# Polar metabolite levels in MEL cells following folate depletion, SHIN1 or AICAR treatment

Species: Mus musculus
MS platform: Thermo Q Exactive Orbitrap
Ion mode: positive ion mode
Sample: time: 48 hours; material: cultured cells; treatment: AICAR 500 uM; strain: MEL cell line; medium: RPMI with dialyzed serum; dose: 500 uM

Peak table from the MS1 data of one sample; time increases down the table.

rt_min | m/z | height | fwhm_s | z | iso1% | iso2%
4.31 | 262.130 | 6.4e5 | 3 | - | - | -
4.31 | 258.109 | 6.3e5 | 21 | - | - | -
4.31 | 171.088 | 6.3e5 | 31 | - | - | -
4.31 | 177.077 | 6.3e5 | 29 | - | - | -
4.31 | 244.119 | 6.1e5 | 4 | - | - | -
4.31 | 249.109 | 6.0e5 | 30 | - | - | -
4.31 | 135.067 | 6.0e5 | 49 | - | - | -
4.31 | 243.135 | 5.9e5 | 57 | - | - | -
4.31 | 187.098 | 5.9e5 | 6 | - | - | -
4.31 | 210.099 | 5.8e5 | 10 | - | - | -
4.31 | 209.140 | 5.7e5 | 6 | - | - | -
4.31 | 246.135 | 5.6e5 | 30 | - | - | -
4.31 | 277.141 | 5.6e5 | 3 | - | - | -
4.31 | 248.114 | 5.4e5 | 32 | - | - | -
4.31 | 241.120 | 5.3e5 | 6 | - | - | -
4.31 | 251.125 | 5.2e5 | 3 | - | - | -
4.31 | 300.157 | 5.2e5 | 4 | - | - | -
4.31 | 173.104 | 5.1e5 | 4 | - | - | -
4.31 | 225.135 | 5.1e5 | 4 | - | - | -
4.31 | 152.093 | 5.0e5 | 6 | - | - | -
4.31 | 194.093 | 5.0e5 | 4 | - | - | -
4.31 | 253.141 | 4.9e5 | 4 | - | - | -
4.31 | 217.109 | 4.9e5 | 6 | - | - | -
4.31 | 226.119 | 4.8e5 | 19 | - | - | -
4.31 | 226.130 | 4.8e5 | 29 | - | - | -
4.31 | 265.141 | 4.8e5 | 4 | - | - | -
4.31 | 260.125 | 4.8e5 | 3 | - | - | -
4.31 | 147.077 | 4.7e5 | 21 | - | - | -
4.31 | 271.130 | 4.7e5 | 3 | - | - | -
4.31 | 207.088 | 4.7e5 | 49 | - | - | -
4.31 | 264.146 | 4.6e5 | 3 | - | - | -
4.31 | 198.098 | 4.6e5 | 29 | - | - | -
4.31 | 252.145 | 4.5e5 | 4 | - | - | -
4.31 | 288.157 | 4.5e5 | 4 | - | - | -
4.31 | 169.072 | 4.4e5 | 30 | - | - | -
4.31 | 200.093 | 4.3e5 | 56 | - | - | -
4.31 | 257.114 | 4.2e5 | 3 | - | - | -
4.31 | 153.102 | 4.2e5 | 7 | - | - | -
4.31 | 216.098 | 4.2e5 | 33 | - | - | -
4.31 | 154.061 | 4.2e5 | 43 | - | - | -
